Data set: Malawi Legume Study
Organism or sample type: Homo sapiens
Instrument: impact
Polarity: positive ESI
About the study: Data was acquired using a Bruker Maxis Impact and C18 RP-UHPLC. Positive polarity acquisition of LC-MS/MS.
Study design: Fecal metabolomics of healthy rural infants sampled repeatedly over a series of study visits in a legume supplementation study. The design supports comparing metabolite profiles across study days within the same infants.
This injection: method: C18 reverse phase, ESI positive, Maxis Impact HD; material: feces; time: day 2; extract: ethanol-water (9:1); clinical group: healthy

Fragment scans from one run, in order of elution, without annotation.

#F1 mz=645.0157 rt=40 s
226.1108 [22]
243.9146 [25]
288.0195 [29]
302.9982 [25]
314.7446 [31]
337.1041 [62]
342.9787 [22]
362.3745 [23]
446.9319 [25]
516.9544 [30]
584.9355 [26]
639.2731 [26]
642.7194 [31]
645.0184 [100]

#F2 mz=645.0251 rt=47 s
149.0616 [75]
181.0715 [75]
188.9525 [100]
197.0101 [53]
254.9247 [61]
303.2609 [61]
331.1270 [64]
336.8567 [75]
342.8550 [56]
402.0513 [58]
462.7962 [75]
500.8646 [67]
547.1014 [64]
550.9703 [61]

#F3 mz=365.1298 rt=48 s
90.8816 [100]
127.0973 [73]
164.9997 [97]
169.0620 [70]
183.8782 [48]
192.0463 [67]
227.0905 [58]
229.0411 [55]
265.0173 [52]
336.9546 [82]
349.1615 [97]
353.2076 [67]

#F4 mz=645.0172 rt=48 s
127.0424 [14]
334.8187 [17]
335.1544 [17]
365.0832 [15]
438.9910 [19]
454.1877 [21]
507.3727 [20]
520.9416 [16]
534.4647 [24]
547.0375 [17]
547.1080 [23]
592.8619 [15]
641.4973 [32]
645.0200 [100]

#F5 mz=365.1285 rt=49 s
116.9803 [62]
173.0733 [46]
207.0123 [42]
236.9025 [52]
250.0668 [44]
280.0181 [63]
282.9789 [44]
311.1666 [54]
320.1729 [52]
324.6615 [100]
337.2228 [50]
343.6527 [75]
346.1864 [44]
355.0110 [46]

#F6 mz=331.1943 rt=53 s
132.0993 [7]
149.0586 [100]
149.8899 [7]
174.0190 [8]
174.9912 [8]
177.0079 [9]
186.1220 [17]
187.1314 [11]
201.0869 [7]
214.1640 [10]
230.9034 [6]
268.1334 [7]
270.9743 [12]
300.0898 [8]

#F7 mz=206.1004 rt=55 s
74.9513 [3]
103.9107 [3]
105.0330 [4]
115.0540 [3]
118.0650 [10]
132.0781 [4]
143.0681 [3]
144.0768 [9]
145.0878 [4]
146.0588 [35]
159.0898 [4]
170.0646 [4]
188.0700 [100]
189.0746 [11]

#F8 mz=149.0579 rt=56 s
79.0556 [7]
86.9571 [8]
105.0334 [57]
106.0344 [10]
109.0294 [6]
117.0036 [5]
120.9409 [5]
122.0177 [7]
129.9312 [5]
130.9629 [5]
138.0316 [9]
147.0230 [6]
149.0579 [100]

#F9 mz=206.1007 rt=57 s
105.0312 [6]
117.0531 [3]
118.0667 [11]
119.0697 [3]
132.0809 [8]
142.0638 [3]
143.0733 [6]
144.0796 [4]
146.0613 [35]
147.0664 [4]
159.0930 [4]
188.0708 [100]
189.0739 [19]
190.0805 [5]

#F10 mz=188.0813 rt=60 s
83.0478 [25]
84.9580 [25]
97.9889 [51]
114.9716 [21]
115.0469 [25]
117.0677 [23]
118.0117 [24]
118.0684 [85]
140.9948 [22]
144.0793 [88]
146.0567 [100]
163.9382 [44]
166.0587 [35]
181.9501 [23]

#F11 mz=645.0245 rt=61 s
225.9333 [52]
241.0331 [59]
249.0611 [39]
254.9512 [37]
267.1706 [37]
269.9296 [43]
287.9317 [61]
307.8608 [54]
337.1306 [100]
371.9774 [37]
391.0152 [52]
447.3483 [45]
506.9994 [43]
569.0741 [41]

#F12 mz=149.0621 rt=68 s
105.0318 [28]
112.9887 [4]
126.0142 [5]
130.0840 [11]
131.9967 [5]
132.0766 [5]
138.0289 [7]
149.0600 [100]

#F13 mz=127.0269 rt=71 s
84.9337 [8]
84.9590 [100]
85.0738 [8]
102.9701 [8]
120.9765 [9]

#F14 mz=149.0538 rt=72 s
106.0337 [49]
107.0860 [68]
121.0280 [49]
126.0781 [51]
130.0829 [70]
135.0504 [100]

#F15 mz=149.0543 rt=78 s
84.9590 [59]
105.0316 [100]
121.9734 [51]
130.0192 [38]
130.0872 [24]
132.0083 [33]
133.0910 [45]
134.9473 [41]

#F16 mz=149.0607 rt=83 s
80.9884 [14]
105.0237 [7]
105.0405 [16]
121.9972 [7]
122.0280 [12]
132.0037 [9]
132.1018 [9]
139.9846 [7]
142.0545 [7]
149.0576 [100]

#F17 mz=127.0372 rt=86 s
82.0637 [7]
84.9600 [43]
118.9701 [6]
127.0390 [100]

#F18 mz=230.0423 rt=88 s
159.0450 [7]
163.0590 [6]
166.0328 [8]
173.0159 [5]
182.9930 [6]
184.1677 [6]
206.0381 [8]
215.0223 [10]
218.0602 [5]
224.0178 [7]
225.0331 [7]
230.0452 [100]

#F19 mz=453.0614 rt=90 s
140.0677 [35]
208.0340 [12]
208.0662 [20]
210.0442 [15]
226.0450 [12]
236.0426 [12]
254.0332 [11]
256.0421 [17]
264.0221 [37]
282.0271 [57]
283.0365 [12]
300.0432 [27]
377.3931 [12]
453.0673 [100]

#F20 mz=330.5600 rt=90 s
105.0343 [13]
149.0595 [100]
162.0562 [46]
163.0579 [20]
190.0502 [12]
208.0587 [21]
238.0382 [11]
256.0489 [10]
259.1752 [11]
264.0202 [8]
282.0296 [31]
288.0034 [8]
288.9937 [8]
300.0464 [9]

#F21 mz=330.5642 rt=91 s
149.0590 [100]
162.0566 [32]
163.0569 [19]
190.0469 [20]
207.0765 [11]
208.0582 [27]
210.0506 [14]
220.0270 [14]
230.0397 [13]
236.0363 [19]
246.0044 [13]
256.0489 [13]
282.0270 [58]
300.0404 [32]

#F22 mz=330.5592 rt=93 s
149.0589 [100]
162.0558 [49]
163.0601 [11]
190.0527 [11]
198.0785 [12]
202.0205 [17]
208.0628 [18]
220.0290 [23]
230.1511 [13]
246.0105 [11]
254.0271 [18]
264.0207 [17]
282.0317 [50]
283.0303 [15]

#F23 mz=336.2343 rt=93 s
81.0698 [6]
107.0489 [9]
114.0900 [9]
129.0835 [5]
143.0463 [5]
149.0664 [5]
163.0578 [5]
165.1267 [6]
206.1187 [100]
207.1185 [21]
245.0319 [6]
265.0269 [5]
282.0243 [6]
330.2581 [7]

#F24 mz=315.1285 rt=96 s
105.0343 [10]
106.9820 [5]
148.8696 [7]
149.0597 [100]
150.0610 [14]
208.0507 [3]
208.9067 [4]
247.1733 [4]
253.2584 [4]
257.1744 [4]
266.9504 [4]
285.9810 [5]
300.0345 [4]
313.1569 [4]

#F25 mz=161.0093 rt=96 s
84.9593 [20]
97.9666 [24]
116.0482 [56]
129.0143 [31]
131.9695 [21]
134.0609 [28]
144.0475 [100]
148.0257 [20]
149.9928 [25]
153.0296 [29]
161.0121 [49]

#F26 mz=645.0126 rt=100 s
210.0459 [42]
282.0242 [74]
309.0670 [39]
334.0035 [35]
391.0210 [39]
430.9093 [44]
453.9853 [36]
494.0674 [36]
518.8028 [48]
526.9962 [49]
529.9728 [51]
543.0500 [48]
552.9635 [49]
645.0084 [100]

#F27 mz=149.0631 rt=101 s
105.0323 [26]
106.0366 [6]
107.9267 [4]
120.9803 [8]
130.0120 [11]
131.0131 [6]
138.9830 [6]
149.0602 [100]

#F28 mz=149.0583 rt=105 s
99.0027 [4]
105.0323 [18]
128.0160 [3]
130.0070 [3]
130.0524 [4]
137.0282 [4]
149.0601 [100]

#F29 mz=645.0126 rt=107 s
276.1376 [22]
326.9536 [17]
337.0909 [24]
349.3873 [26]
354.0310 [17]
394.4003 [20]
445.0597 [21]
453.0131 [24]
469.9672 [22]
493.7583 [25]
520.8607 [21]
539.4023 [34]
622.0214 [20]
645.0181 [100]

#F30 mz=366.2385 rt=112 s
137.0603 [14]
163.0231 [7]
172.9685 [7]
176.8999 [10]
189.0215 [8]
236.1307 [50]
238.0319 [8]
261.2517 [6]
272.8897 [7]
286.9354 [8]
298.9392 [7]
320.0979 [8]
364.3190 [7]
366.2423 [100]

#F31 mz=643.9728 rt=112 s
188.0367 [81]
197.0034 [56]
209.0384 [53]
287.0988 [70]
318.9720 [56]
347.9338 [88]
365.1323 [77]
414.9504 [81]
455.4268 [84]
459.8066 [65]
488.1565 [58]
515.5193 [100]
528.4053 [70]
561.0297 [60]

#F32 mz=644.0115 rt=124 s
113.0843 [7]
163.0378 [8]
281.1015 [10]
287.0214 [9]
288.9349 [6]
335.1669 [8]
443.0038 [7]
446.3936 [12]
472.4194 [7]
481.0238 [8]
484.2509 [10]
510.1812 [6]
591.1784 [7]
644.0105 [100]

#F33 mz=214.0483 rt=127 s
125.9908 [11]
127.9845 [12]
143.9991 [10]
153.0517 [10]
182.0609 [6]
206.0640 [7]
214.0483 [100]

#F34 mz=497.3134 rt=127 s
147.0452 [14]
184.0095 [7]
191.0472 [7]
220.0332 [7]
222.0485 [7]
276.0045 [10]
341.1489 [8]
362.0686 [7]
377.2610 [15]
378.2631 [21]
401.1357 [8]
421.1811 [7]
495.2970 [9]
497.3101 [100]

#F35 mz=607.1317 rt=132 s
156.0081 [7]
251.2314 [6]
297.9773 [6]
315.0017 [6]
315.9753 [6]
322.0468 [7]
337.1034 [100]
338.1047 [26]
339.1134 [9]
369.4348 [6]
394.8932 [6]
438.7458 [8]
542.1039 [6]
563.6922 [11]

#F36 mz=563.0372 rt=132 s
271.0295 [12]
293.0132 [100]
297.1355 [11]
299.1175 [9]
320.0560 [13]
338.1169 [8]
355.1465 [8]
364.1190 [10]
393.1074 [8]
417.2039 [8]
438.2037 [7]
482.6824 [9]
491.0791 [7]
558.0104 [8]

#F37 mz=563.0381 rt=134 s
156.0131 [9]
210.0246 [10]
221.0578 [11]
293.0114 [100]
293.2032 [9]
294.0155 [19]
311.0219 [12]
392.0441 [9]
396.0768 [9]
506.0422 [10]
506.6893 [11]
532.9318 [12]
539.1645 [9]
561.2809 [13]

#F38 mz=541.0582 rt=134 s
156.0125 [35]
157.0131 [9]
168.0786 [6]
187.1084 [7]
271.0322 [100]
272.0308 [9]
273.0242 [14]
308.1519 [7]
386.0294 [6]
417.6875 [7]
429.0392 [6]
467.0780 [7]
475.1711 [8]
479.5225 [8]

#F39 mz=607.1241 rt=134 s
97.0648 [10]
157.0878 [11]
326.1171 [8]
337.1046 [100]
338.1124 [15]
363.0252 [15]
378.0135 [9]
398.0727 [8]
407.9409 [8]
426.0571 [11]
450.0421 [9]
469.9413 [11]
526.6242 [9]
569.0278 [12]

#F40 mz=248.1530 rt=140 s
84.0789 [4]
91.0531 [6]
112.1104 [8]
113.0693 [6]
119.0504 [8]
129.1384 [8]
155.1180 [37]
182.0729 [5]
203.2197 [5]
225.0909 [100]
226.0907 [13]
229.2032 [34]
230.2056 [6]
248.1521 [87]

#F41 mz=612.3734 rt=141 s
118.0854 [100]
301.1302 [9]
371.0193 [11]
397.0627 [9]
410.0732 [10]
417.9861 [9]
430.1629 [9]
448.2418 [13]
449.0897 [9]
472.7109 [10]
495.2971 [62]
524.9703 [10]
554.7656 [10]
595.3148 [11]

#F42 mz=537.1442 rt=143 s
159.0065 [8]
174.9048 [8]
179.0394 [10]
205.0184 [36]
223.0276 [77]
224.0304 [8]
241.0378 [100]
242.0383 [9]
259.0484 [12]
337.1125 [8]
371.0378 [8]
371.0815 [71]
372.0900 [11]
389.0898 [97]

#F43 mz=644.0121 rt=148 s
216.0726 [12]
228.0248 [11]
238.0796 [14]
300.0440 [17]
334.6593 [10]
353.1065 [9]
437.4913 [12]
500.6064 [16]
511.1861 [11]
514.2076 [12]
538.7570 [11]
555.1562 [9]
607.5041 [12]
644.0119 [100]

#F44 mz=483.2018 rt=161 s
126.0900 [83]
201.0667 [72]
250.8573 [78]
252.9749 [83]
292.0135 [78]
311.2411 [94]
337.1138 [75]
349.9348 [94]
364.1307 [78]
391.0457 [94]
403.4267 [75]
437.1883 [89]
462.2589 [100]
475.7520 [75]

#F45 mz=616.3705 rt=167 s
243.9455 [43]
245.9415 [64]
246.9211 [43]
247.9345 [43]
254.9238 [39]
267.9389 [54]
289.9424 [61]
290.9240 [42]
351.9559 [100]
393.9688 [75]
455.9806 [54]
475.9984 [73]
540.0104 [80]
558.0183 [77]

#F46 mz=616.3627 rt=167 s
227.9264 [51]
243.9398 [70]
245.9394 [92]
246.9233 [89]
247.9349 [43]
267.9388 [59]
269.9376 [68]
287.9482 [69]
331.9584 [89]
393.9773 [57]
455.9936 [54]
475.9904 [42]
477.9975 [41]
540.0052 [100]

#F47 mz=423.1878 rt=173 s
86.0967 [19]
140.0677 [9]
144.0997 [10]
206.0520 [10]
215.1398 [14]
221.0713 [9]
253.9715 [10]
258.1448 [11]
316.0604 [11]
337.1032 [10]
367.1667 [9]
368.1747 [9]
404.2038 [11]
423.1921 [100]

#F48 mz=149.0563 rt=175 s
88.0698 [32]
91.0551 [42]
105.0389 [100]
125.0531 [80]
130.0084 [54]
130.0653 [42]
132.0039 [46]

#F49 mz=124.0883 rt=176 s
97.0653 [9]
102.9695 [5]
113.9643 [8]
114.9649 [6]
124.0865 [100]

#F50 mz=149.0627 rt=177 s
104.0100 [41]
105.0325 [100]
121.0369 [38]
126.9974 [30]
132.0046 [39]
133.0093 [36]
135.0041 [19]

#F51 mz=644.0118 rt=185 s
159.0062 [9]
187.1103 [10]
215.1412 [12]
253.1441 [9]
266.0835 [10]
480.1337 [12]
490.4941 [13]
501.6852 [11]
502.4461 [10]
567.5285 [11]
583.5364 [11]
640.8274 [12]
641.0018 [11]
644.0051 [100]

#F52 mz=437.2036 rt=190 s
147.0521 [4]
283.0548 [4]
291.1205 [4]
306.0463 [4]
318.0578 [4]
321.0756 [4]
324.0657 [4]
349.0703 [4]
351.0681 [5]
366.1054 [5]
378.0964 [28]
379.1035 [6]
420.1411 [16]
437.2015 [100]

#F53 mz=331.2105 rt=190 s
105.0322 [2]
106.1386 [3]
137.0549 [5]
149.0591 [27]
167.0672 [5]
189.0447 [4]
215.0231 [3]
272.1574 [2]
306.1974 [3]
316.2187 [2]
323.0096 [3]
329.1585 [2]
329.1938 [15]
331.2100 [100]

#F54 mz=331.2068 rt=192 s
107.0828 [5]
133.1005 [6]
149.0599 [60]
150.0635 [11]
151.0128 [5]
228.0171 [4]
239.9401 [5]
263.0748 [8]
291.1004 [9]
303.9568 [4]
306.0951 [5]
311.2001 [5]
329.1823 [6]
331.2093 [100]

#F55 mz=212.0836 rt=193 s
83.0258 [2]
107.0482 [3]
121.0644 [3]
145.0616 [3]
146.0519 [2]
156.0571 [2]
168.0699 [4]
187.0047 [4]
198.0646 [4]
202.1230 [3]
204.0354 [4]
205.0181 [7]
206.0106 [2]
212.0831 [100]

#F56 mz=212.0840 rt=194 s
105.0304 [11]
107.0388 [13]
132.0583 [9]
148.0737 [23]
149.0694 [12]
175.1099 [8]
176.9486 [11]
187.0077 [9]
187.0805 [9]
193.0915 [10]
203.0777 [19]
204.0288 [11]
205.0199 [9]
212.0821 [100]

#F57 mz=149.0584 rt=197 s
74.9507 [3]
93.0680 [4]
97.0072 [5]
105.0325 [9]
114.0282 [6]
114.0932 [3]
131.0173 [3]
132.0011 [3]
132.0998 [5]
140.9502 [3]
149.0602 [100]

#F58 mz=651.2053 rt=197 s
229.1541 [15]
307.0142 [9]
336.1188 [9]
337.1044 [100]
338.1077 [23]
339.1079 [12]
359.1920 [15]
455.3540 [9]
458.1545 [9]
491.1030 [9]
503.3836 [9]
508.1930 [9]
597.3734 [11]
649.0151 [9]

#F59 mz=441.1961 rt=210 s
138.0701 [10]
145.0300 [36]
149.0627 [12]
174.0666 [8]
177.0549 [100]
244.1582 [9]
265.1530 [17]
333.1901 [9]
338.0883 [9]
350.3277 [8]
366.0597 [8]
369.1313 [9]
377.4254 [11]
441.2026 [20]

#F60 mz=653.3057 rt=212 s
136.0762 [7]
184.0883 [9]
248.1317 [9]
337.1021 [100]
338.1115 [30]
392.1145 [8]
418.9655 [8]
473.9996 [8]
490.2186 [10]
491.0251 [11]
535.3660 [8]
548.5653 [10]
622.4945 [8]
636.8135 [8]
